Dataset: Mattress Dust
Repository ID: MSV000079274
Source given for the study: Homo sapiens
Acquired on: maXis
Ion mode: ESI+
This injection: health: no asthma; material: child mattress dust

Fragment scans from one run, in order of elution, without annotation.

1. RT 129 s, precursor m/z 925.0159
{"data": [[789.990, 52], [922.007, 1000], [923.012, 409]]}

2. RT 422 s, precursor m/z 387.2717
{"data": [[136.922, 169], [154.933, 80], [172.944, 65], [254.247, 117], [341.132, 53], [387.271, 1000]]}

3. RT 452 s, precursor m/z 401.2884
{"data": [[296.296, 792], [297.298, 187], [298.301, 32], [401.288, 1000]]}

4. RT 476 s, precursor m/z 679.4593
{"data": [[349.184, 17], [371.164, 20], [679.458, 1000]]}

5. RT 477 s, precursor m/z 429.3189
{"data": [[227.201, 52], [298.274, 67], [309.279, 156], [429.319, 1000]]}

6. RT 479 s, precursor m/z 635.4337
{"data": [[142.941, 57], [339.156, 53], [429.315, 70], [635.433, 1000]]}

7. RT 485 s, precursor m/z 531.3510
{"data": [[133.087, 30], [331.172, 20], [411.305, 28], [531.351, 1000]]}

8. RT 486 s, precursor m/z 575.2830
{"data": [[265.103, 27], [301.143, 29], [455.333, 114], [456.343, 35], [495.323, 44], [575.282, 1000]]}

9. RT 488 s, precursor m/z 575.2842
{"data": [[455.333, 113], [456.340, 52], [495.327, 42], [573.394, 36], [575.283, 1000]]}

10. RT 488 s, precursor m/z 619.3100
{"data": [[133.092, 20], [499.362, 57], [539.348, 25], [540.004, 19], [619.309, 1000]]}

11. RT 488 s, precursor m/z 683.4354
{"data": [[339.161, 40], [683.432, 1000]]}

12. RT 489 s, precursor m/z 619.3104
{"data": [[133.087, 9], [177.114, 8], [239.085, 9], [499.362, 66], [500.365, 24], [539.354, 15], [619.310, 1000]]}

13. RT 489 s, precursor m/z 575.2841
{"data": [[133.086, 101], [177.113, 132], [327.203, 54], [575.283, 1000]]}

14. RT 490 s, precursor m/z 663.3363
{"data": [[291.228, 12], [339.158, 12], [543.383, 54], [544.385, 14], [561.394, 17], [562.399, 14], [563.398, 16], [564.417, 13], [663.335, 1000]]}

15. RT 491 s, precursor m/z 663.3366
{"data": [[247.203, 12], [543.384, 50], [544.389, 12], [561.398, 17], [563.401, 17], [663.336, 1000]]}

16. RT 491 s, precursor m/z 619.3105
{"data": [[133.086, 44], [177.114, 50], [247.203, 45], [291.233, 56], [499.362, 79], [540.014, 49], [619.309, 1000]]}

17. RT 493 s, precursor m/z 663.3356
{"data": [[543.385, 66], [663.337, 1000]]}

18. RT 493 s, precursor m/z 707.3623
{"data": [[534.338, 44], [587.416, 39], [605.429, 40], [606.425, 42], [607.433, 44], [707.360, 1000]]}

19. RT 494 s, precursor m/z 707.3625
{"data": [[587.410, 31], [605.426, 28], [606.422, 22], [607.428, 56], [707.362, 1000]]}

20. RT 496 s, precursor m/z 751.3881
{"data": [[650.449, 31], [651.455, 59], [751.386, 1000]]}

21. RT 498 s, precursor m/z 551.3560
{"data": [[156.076, 39], [551.355, 1000]]}

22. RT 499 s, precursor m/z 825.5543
{"data": [[825.554, 1000]]}

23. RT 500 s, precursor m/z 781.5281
{"data": [[413.194, 33], [781.529, 1000]]}

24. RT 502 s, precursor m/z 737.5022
{"data": [[133.089, 13], [737.501, 1000]]}

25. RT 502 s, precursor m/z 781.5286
{"data": [[133.084, 46], [184.075, 54], [413.198, 114], [781.529, 1000]]}

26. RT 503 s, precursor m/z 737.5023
{"data": [[737.502, 1000]]}

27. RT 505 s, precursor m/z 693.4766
{"data": [[693.475, 1000]]}

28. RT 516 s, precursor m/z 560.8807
{"data": [[133.085, 763], [144.078, 305], [155.103, 346], [166.090, 546], [177.114, 1000], [333.191, 535], [377.217, 603]]}

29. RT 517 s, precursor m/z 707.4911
{"data": [[341.266, 43], [707.491, 1000]]}

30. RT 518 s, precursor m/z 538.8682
{"data": [[133.086, 1000], [144.076, 659], [166.091, 386], [177.112, 753], [221.138, 227], [289.165, 255], [309.192, 242], [333.188, 429], [377.217, 251], [419.230, 225]]}

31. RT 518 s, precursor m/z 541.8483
{"data": [[133.088, 124], [144.077, 65], [177.114, 91], [329.210, 74], [333.189, 84], [541.847, 1000]]}

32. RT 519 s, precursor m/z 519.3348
{"data": [[133.087, 38], [144.078, 41], [166.089, 31], [289.164, 37], [333.189, 35], [377.214, 34], [443.334, 82], [516.319, 31], [517.369, 28], [519.333, 1000]]}

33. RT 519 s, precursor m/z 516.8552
{"data": [[124.080, 305], [133.087, 964], [144.077, 433], [177.115, 1000], [188.105, 341], [333.188, 623], [463.246, 307]]}

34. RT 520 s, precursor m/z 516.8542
{"data": [[133.087, 1000], [144.077, 768], [166.087, 627], [177.114, 537], [178.117, 228], [221.140, 424], [265.166, 279], [289.162, 433], [333.187, 507], [377.210, 401]]}

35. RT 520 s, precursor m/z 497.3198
{"data": [[133.085, 87], [166.088, 75], [177.113, 80], [333.185, 56], [377.214, 52], [481.256, 44], [494.306, 31], [494.813, 43], [497.319, 1000]]}

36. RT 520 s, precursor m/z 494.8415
{"data": [[102.068, 432], [133.086, 1000], [166.090, 873], [177.113, 975], [188.104, 444], [333.189, 808], [334.191, 397], [377.219, 363], [481.259, 522]]}

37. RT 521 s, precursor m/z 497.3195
{"data": [[133.085, 69], [144.075, 37], [166.091, 29], [177.111, 58], [333.188, 54], [375.199, 21], [377.216, 62], [494.307, 31], [494.811, 37], [497.319, 1000]]}

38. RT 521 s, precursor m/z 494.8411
{"data": [[102.069, 317], [133.085, 1000], [144.075, 817], [166.092, 791], [177.111, 858], [289.164, 750], [333.188, 933], [334.198, 307], [377.211, 464], [421.239, 317]]}

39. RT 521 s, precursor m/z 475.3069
{"data": [[133.087, 97], [144.076, 67], [177.112, 55], [333.190, 71], [376.201, 33], [377.214, 41], [472.799, 53], [475.306, 1000]]}

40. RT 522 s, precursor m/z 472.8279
{"data": [[133.085, 1000], [144.076, 408], [166.088, 229], [177.113, 455], [221.136, 266], [289.161, 354], [333.186, 574], [334.189, 204], [375.198, 235], [377.219, 580]]}

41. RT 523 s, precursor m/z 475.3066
{"data": [[133.086, 72], [144.081, 30], [166.092, 44], [177.114, 65], [333.187, 56], [377.216, 61], [419.224, 33], [437.227, 30], [472.797, 37], [475.306, 1000]]}

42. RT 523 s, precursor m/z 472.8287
{"data": [[133.087, 1000], [144.075, 713], [177.115, 652], [289.163, 395], [333.187, 792], [413.290, 521]]}

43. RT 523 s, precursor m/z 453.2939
{"data": [[133.088, 80], [144.077, 115], [377.216, 49], [437.234, 49], [450.790, 46], [453.294, 1000]]}

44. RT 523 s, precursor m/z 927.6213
{"data": [[133.086, 42], [589.293, 30], [927.623, 1000]]}

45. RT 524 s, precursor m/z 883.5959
{"data": [[133.084, 17], [177.116, 16], [545.272, 11], [879.651, 12], [880.650, 14], [881.633, 9], [883.595, 1000]]}

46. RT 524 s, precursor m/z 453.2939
{"data": [[133.085, 66], [177.115, 57], [333.187, 46], [377.218, 61], [437.230, 40], [453.294, 1000]]}

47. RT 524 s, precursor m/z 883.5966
{"data": [[133.086, 18], [183.209, 8], [221.137, 14], [879.641, 13], [880.647, 11], [883.596, 1000]]}

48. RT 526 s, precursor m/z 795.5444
{"data": [[133.087, 8], [177.114, 8], [791.588, 5], [792.580, 5], [795.544, 1000]]}

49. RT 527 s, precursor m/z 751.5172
{"data": [[751.516, 1000]]}

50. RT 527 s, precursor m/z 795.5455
{"data": [[795.544, 1000]]}

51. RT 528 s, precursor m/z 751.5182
{"data": [[751.518, 1000]]}

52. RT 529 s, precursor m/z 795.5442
{"data": [[795.543, 1000]]}

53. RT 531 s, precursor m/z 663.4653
{"data": [[663.465, 1000]]}

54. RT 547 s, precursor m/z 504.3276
{"data": [[133.087, 59], [144.076, 26], [166.090, 48], [177.113, 72], [221.145, 21], [289.163, 23], [333.194, 39], [377.218, 38], [501.324, 26], [504.328, 1000]]}

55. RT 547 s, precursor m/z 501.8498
{"data": [[133.085, 773], [144.076, 1000], [166.089, 731], [177.113, 991], [221.138, 489], [289.159, 285], [331.176, 253], [333.188, 624], [375.197, 285], [377.217, 446]]}

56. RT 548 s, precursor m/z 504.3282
{"data": [[133.084, 89], [144.075, 50], [166.090, 33], [177.112, 79], [333.190, 33], [377.216, 39], [481.259, 38], [504.328, 1000]]}

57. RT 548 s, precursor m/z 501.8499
{"data": [[133.088, 1000], [144.077, 514], [177.112, 597], [333.185, 577], [377.219, 375], [499.374, 315]]}

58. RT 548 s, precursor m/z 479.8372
{"data": [[133.086, 649], [144.078, 525], [162.990, 250], [166.091, 334], [177.111, 1000], [188.098, 272], [221.138, 230], [333.187, 394], [377.214, 491], [419.222, 314]]}

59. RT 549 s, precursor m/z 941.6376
{"data": [[941.639, 1000]]}

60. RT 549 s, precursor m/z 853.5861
{"data": [[471.236, 32], [853.585, 1000]]}

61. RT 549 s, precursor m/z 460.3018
{"data": [[133.086, 58], [144.079, 47], [166.092, 51], [177.112, 77], [377.217, 66], [421.239, 43], [460.300, 1000]]}

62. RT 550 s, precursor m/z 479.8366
{"data": [[144.077, 648], [166.092, 363], [175.100, 202], [177.113, 1000], [221.140, 418], [333.192, 387], [377.217, 504], [437.235, 198]]}

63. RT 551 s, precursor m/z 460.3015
{"data": [[133.088, 178], [166.088, 59], [177.111, 81], [188.102, 46], [326.305, 50], [333.187, 53], [377.208, 69], [435.788, 39], [458.299, 40], [460.302, 1000]]}

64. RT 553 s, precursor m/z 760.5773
{"data": [[133.086, 327], [177.112, 239], [184.074, 1000], [185.077, 94], [197.227, 106], [221.138, 87], [547.328, 91], [743.550, 48], [758.570, 77], [760.571, 127]]}

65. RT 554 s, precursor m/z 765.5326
{"data": [[133.086, 11], [765.532, 1000]]}

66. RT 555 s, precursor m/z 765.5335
{"data": [[765.533, 1000]]}

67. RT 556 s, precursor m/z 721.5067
{"data": [[177.111, 5], [721.507, 1000]]}

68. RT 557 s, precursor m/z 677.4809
{"data": [[677.480, 1000]]}

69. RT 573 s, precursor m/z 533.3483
{"data": [[133.087, 99], [144.078, 63], [166.089, 59], [177.115, 59], [289.159, 51], [333.186, 56], [377.211, 52], [533.348, 1000]]}

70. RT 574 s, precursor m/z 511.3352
{"data": [[133.088, 55], [144.078, 49], [166.093, 68], [177.113, 53], [377.212, 30], [397.273, 65], [422.243, 31], [471.321, 29], [481.254, 35], [511.334, 1000]]}

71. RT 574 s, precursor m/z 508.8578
{"data": [[133.087, 1000], [144.076, 222], [166.090, 278], [177.112, 561], [221.137, 317], [333.192, 279], [377.213, 350], [421.244, 263], [471.327, 220], [481.270, 218]]}

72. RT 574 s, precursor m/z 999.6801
{"data": [[177.115, 26], [211.244, 25], [996.728, 42], [997.727, 28], [999.679, 1000]]}

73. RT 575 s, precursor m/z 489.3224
{"data": [[133.087, 133], [144.077, 50], [177.113, 79], [221.141, 33], [289.164, 28], [333.188, 46], [377.217, 33], [481.261, 77], [482.262, 53], [489.322, 1000]]}

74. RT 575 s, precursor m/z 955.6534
{"data": [[133.087, 28], [177.112, 18], [935.687, 16], [952.707, 15], [955.652, 1000]]}

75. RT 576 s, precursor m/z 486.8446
{"data": [[102.069, 428], [133.086, 1000], [144.077, 965], [166.092, 364], [177.112, 851], [221.138, 660], [377.216, 761], [419.228, 386], [421.239, 386], [481.261, 431]]}

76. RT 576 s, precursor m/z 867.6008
{"data": [[133.086, 20], [867.601, 1000]]}

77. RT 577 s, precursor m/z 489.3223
{"data": [[133.088, 66], [144.079, 39], [166.092, 43], [177.113, 70], [289.162, 30], [333.189, 47], [481.257, 40], [487.359, 29], [489.322, 1000]]}

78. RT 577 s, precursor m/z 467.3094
{"data": [[133.085, 64], [144.078, 52], [177.111, 36], [437.236, 51], [464.299, 66], [467.308, 1000]]}

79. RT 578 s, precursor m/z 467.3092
{"data": [[133.086, 58], [437.229, 38], [464.799, 37], [467.309, 1000]]}

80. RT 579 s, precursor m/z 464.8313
{"data": [[133.085, 1000], [166.091, 543], [177.112, 787], [333.186, 850], [377.219, 534]]}

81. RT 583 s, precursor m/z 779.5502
{"data": [[133.087, 5], [779.550, 1000]]}

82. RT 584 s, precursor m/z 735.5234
{"data": [[133.085, 6], [735.523, 1000]]}

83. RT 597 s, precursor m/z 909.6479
{"data": [[173.151, 19], [396.420, 25], [414.429, 66], [415.433, 34], [909.648, 1000]]}

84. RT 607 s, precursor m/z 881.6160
{"data": [[133.086, 37], [881.616, 1000]]}

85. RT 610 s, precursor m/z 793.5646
{"data": [[411.212, 24], [793.563, 1000]]}

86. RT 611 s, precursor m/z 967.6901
{"data": [[967.691, 1000]]}

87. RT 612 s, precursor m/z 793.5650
{"data": [[411.217, 27], [793.564, 1000]]}

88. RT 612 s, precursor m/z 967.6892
{"data": [[173.158, 20], [967.690, 1000]]}

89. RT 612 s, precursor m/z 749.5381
{"data": [[133.084, 17], [749.537, 1000]]}

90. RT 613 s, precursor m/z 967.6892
{"data": [[173.155, 24], [963.748, 15], [967.690, 1000]]}

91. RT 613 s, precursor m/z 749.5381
{"data": [[749.538, 1000]]}

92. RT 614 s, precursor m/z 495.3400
{"data": [[309.278, 89], [310.280, 64], [379.263, 91], [381.276, 474], [382.279, 68], [423.286, 151], [439.318, 86], [465.326, 78], [495.340, 1000]]}

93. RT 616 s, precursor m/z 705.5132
{"data": [[184.075, 11], [705.512, 1000]]}

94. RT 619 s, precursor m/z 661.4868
{"data": [[659.459, 21], [661.487, 1000]]}

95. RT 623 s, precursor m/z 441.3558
{"data": [[439.316, 116], [441.355, 1000]]}

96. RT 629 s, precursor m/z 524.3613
{"data": [[447.294, 24], [524.360, 1000]]}

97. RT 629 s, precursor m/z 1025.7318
{"data": [[115.112, 20], [173.154, 33], [174.159, 35], [1021.779, 17], [1025.730, 1000]]}

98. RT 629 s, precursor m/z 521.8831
{"data": [[173.155, 1000], [231.197, 480], [313.197, 502], [371.240, 471]]}

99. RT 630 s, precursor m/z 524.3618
{"data": [[173.155, 20], [524.361, 1000]]}

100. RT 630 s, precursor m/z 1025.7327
{"data": [[173.156, 42], [1023.765, 17], [1025.733, 1000]]}
